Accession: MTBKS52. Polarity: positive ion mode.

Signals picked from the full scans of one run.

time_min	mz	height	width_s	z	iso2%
0.80	1074.355	7.1e1	2	-	-
0.81	208.968	1.2e3	2	-	-
0.81	112.900	4.2e2	2	-	-
0.81	114.899	2.5e2	2	-	-
0.82	210.967	2.5e2	2	-	-
0.82	204.867	2.1e2	2	-	-
0.84	185.031	5.0e2	4	-	-
0.84	184.072	1.3e2	3	-	-
0.84	105.116	1.1e2	3	-	-
0.85	133.063	1.3e2	4	-	-
0.85	130.049	4.9e2	4	1	-
0.85	174.892	1.4e2	4	-	-
0.85	102.059	1.3e2	3	-	-
0.85	120.070	6.8e1	3	-	-
0.86	148.058	5.5e2	4	-	-
0.86	104.075	1.6e2	2	-	-
0.87	147.076	4.4e2	4	-	-
0.87	215.014	1.7e2	4	-	-
0.88	104.110	2.6e2	3	-	-
0.88	219.021	2.1e2	4	-	-
0.89	455.088	7.4e2	3	-	-
0.89	457.088	9.6e1	3	-	-
0.90	249.029	7.2e1	3	-	-
0.90	138.057	2.1e2	4	-	-
0.91	293.049	7.8e2	2	-	-
0.91	263.007	4.6e2	9	-	-
0.91	247.035	7.2e1	4	-	-
0.92	116.071	4.6e2	3	-	-
0.92	490.149	3.5e2	5	-	-
0.92	489.162	3.2e2	4	-	-
0.92	148.062	3.1e2	5	-	-
0.92	161.092	1.3e2	3	-	-
0.92	527.118	7.2e1	3	-	-
0.93	543.094	1.2e3	3	1	-
0.93	348.051	8.6e2	3	-	-
0.93	335.050	3.9e2	2	-	-
0.93	127.041	2.5e2	4	-	-
0.93	277.102	2.0e2	2	-	-
0.93	145.052	1.8e2	2	-	-
0.93	1407.300	1.2e2	3	-	-
0.93	707.159	1.2e2	4	-	-
0.93	706.133	1.1e2	2	-	-
0.93	163.058	1.0e2	2	-	-
0.93	885.180	8.6e1	2	-	-
0.93	364.052	7.5e1	3	-	-
0.94	276.109	5.2e2	3	-	-
0.94	1065.227	2.2e2	3	-	-
0.94	503.177	2.0e2	3	-	-
0.94	484.084	1.2e2	3	-	-
0.94	475.151	1.1e2	4	-	-
0.94	123.060	1.0e2	3	-	-
0.94	514.092	6.7e1	3	-	-
0.95	381.042	3.5e3	5	-	-
0.95	382.057	1.2e3	5	-	-
0.95	383.058	9.6e2	6	1	-
0.95	723.142	5.0e2	4	1	17
0.95	365.086	4.9e2	5	-	-
0.95	476.136	1.3e2	3	-	-
0.95	738.097	9.9e1	4	1	21
0.95	643.119	8.1e1	3	-	-
0.95	366.094	7.0e1	5	-	-
0.96	460.176	2.7e2	3	-	-
0.96	277.023	1.8e2	6	-	-
0.96	185.007	8.6e1	3	-	-
0.97	118.090	2.1e2	4	-	-
0.98	516.972	1.8e2	7	-	-
0.99	242.982	5.2e2	4	1	14
1.00	623.024	1.4e2	3	-	-
1.19	383.056	8.8e1	6	-	-
1.21	543.092	8.1e1	5	1	-
1.23	276.107	1.2e2	4	-	-
1.24	276.112	1.1e2	4	-	-
1.33	348.050	1.0e3	3	1	-
1.33	118.091	1.7e2	5	-	-
1.33	277.022	1.3e2	3	-	-
1.34	185.005	1.8e2	4	-	-
1.43	150.060	1.9e2	6	-	-
1.43	133.036	1.1e2	5	-	-
1.48	462.958	7.7e1	5	-	-
1.49	242.983	2.2e2	8	-	-
1.50	169.013	2.1e2	7	1	-
1.50	449.949	7.9e1	6	-	-
1.50	462.951	7.4e1	6	-	-
1.51	113.028	8.1e1	7	-	-
1.53	437.953	1.1e2	8	-	-
1.54	393.961	1.3e2	6	-	-
1.55	393.966	1.4e2	4	1	-
1.55	129.021	1.3e2	6	-	-
1.55	438.957	1.0e2	5	-	-
1.56	139.005	1.3e2	7	-	-
1.67	130.053	8.0e1	10	-	-
1.67	337.075	1.1e2	8	2	-
1.78	123.046	3.1e2	5	-	-
1.79	643.124	2.8e2	3	-	-
1.79	322.571	1.2e2	6	2	-
1.79	130.052	7.4e1	9	-	-
1.80	322.070	4.3e2	3	2	-
1.80	330.047	1.5e2	3	-	-
1.83	332.119	1.7e2	3	1	-
1.84	204.131	1.6e2	4	-	-
1.84	113.038	9.3e1	4	-	-
1.87	165.052	4.5e2	5	-	-
1.88	182.075	6.6e2	4	-	-
1.88	136.077	2.5e2	6	-	-
1.88	613.117	2.5e2	3	-	-
1.88	101.028	1.5e2	5	1	-
1.88	147.047	1.2e2	3	-	-
1.88	183.084	1.0e2	4	-	-
1.88	484.086	8.7e1	4	-	-
1.88	289.964	7.4e1	4	-	-
1.88	308.073	6.8e1	5	-	-
1.88	166.059	6.7e1	5	-	-
1.89	307.068	2.7e2	4	2	-
1.89	346.040	1.6e2	4	-	-
1.89	407.979	1.0e2	3	-	-
1.96	348.054	2.6e2	4	-	-
1.98	269.100	4.2e2	4	1	-
1.98	136.063	3.9e2	3	1	-
1.99	269.097	4.2e2	4	1	-
2.04	132.099	5.9e2	3	-	-
2.04	152.058	1.6e2	4	-	-
2.04	284.091	1.1e2	4	-	-
2.05	133.107	7.5e1	4	-	-
2.16	229.150	9.4e1	5	-	-
2.18	261.139	1.1e2	3	-	-
2.20	568.098	1.2e2	4	-	-
2.30	538.088	1.3e2	3	-	-
2.34	283.118	6.9e1	3	-	-
2.38	158.962	7.4e1	38	-	-
2.39	217.151	7.4e1	3	-	-
2.45	247.125	7.2e1	3	-	-
2.55	167.090	2.0e2	3	-	-
2.55	121.086	1.3e2	3	-	-
2.55	131.053	8.0e1	3	-	-
2.60	368.082	1.0e2	3	-	-
2.64	384.096	2.0e2	2	1	-
2.66	203.135	6.8e1	2	-	-
2.67	281.139	1.3e2	2	-	-
2.71	220.112	4.2e2	4	-	-
2.73	219.130	1.9e2	2	-	-
2.74	113.969	6.7e1	24	-	-
2.85	203.136	1.2e2	2	-	-
2.92	474.144	5.0e2	3	1	-
2.93	319.121	1.0e2	3	-	-
3.03	298.085	2.0e2	3	-	-
3.05	501.091	2.4e2	4	-	-
3.08	231.165	7.8e1	4	-	-
3.10	235.138	2.1e2	4	-	-
3.12	229.151	8.5e1	9	-	-
3.14	448.167	5.9e2	3	1	4
3.20	205.092	4.3e2	3	-	-
3.20	189.068	1.9e2	4	1	-
3.22	353.068	8.2e1	2	-	-
3.26	561.204	2.7e2	3	1	-
3.35	231.164	2.4e2	2	-	-
3.35	757.157	8.5e1	3	-	-
3.51	611.119	9.1e1	3	1	-
3.59	436.157	6.7e1	7	-	-
3.60	584.115	1.2e2	3	-	-
3.60	1162.196	8.7e1	3	-	-
3.61	563.101	1.2e2	3	-	-
3.62	581.107	4.0e3	4	1	13
3.62	580.100	1.0e2	4	-	-
3.62	579.094	7.2e1	4	-	-
3.63	438.166	1.1e2	4	-	-
3.63	436.151	6.7e1	13	-	-
3.64	438.159	9.9e1	4	-	-
3.70	401.138	9.7e1	4	-	-
3.71	243.041	8.1e1	4	-	-
3.77	408.159	8.1e1	3	-	-
3.78	595.124	3.3e2	3	1	-
3.80	584.110	1.1e2	5	-	-
3.83	727.151	9.1e1	2	-	-
3.85	408.159	1.1e2	3	-	-
3.86	613.100	1.2e2	2	1	-
3.86	634.019	9.2e1	3	-	-
3.86	1162.199	8.4e1	6	-	-
3.86	1215.109	7.6e1	6	-	-
3.86	581.102	5.1e3	6	-	-
3.86	582.114	2.0e3	7	1	7
3.86	245.180	1.9e2	2	-	-
3.86	563.101	1.5e2	7	1	-
3.86	580.102	1.3e2	7	-	-
3.86	579.099	7.0e1	6	-	-
3.88	422.136	9.1e1	2	-	-
3.89	547.105	1.7e2	3	-	-
3.90	565.110	4.4e3	3	1	15
3.90	233.078	1.3e2	3	-	-
3.92	612.123	3.2e3	3	1	9
3.92	449.082	2.6e2	2	1	-
3.92	610.112	2.0e2	3	-	-
3.92	1274.110	9.6e1	2	-	-
3.93	665.030	1.7e2	4	1	30
3.93	664.025	1.5e2	4	-	-
3.93	643.105	1.2e2	3	-	-
3.93	633.089	8.3e1	5	-	-
3.94	515.105	1.5e2	3	-	-
3.97	757.159	1.1e2	4	1	-
4.00	595.125	3.4e2	3	1	-
4.01	337.041	1.2e2	5	-	-
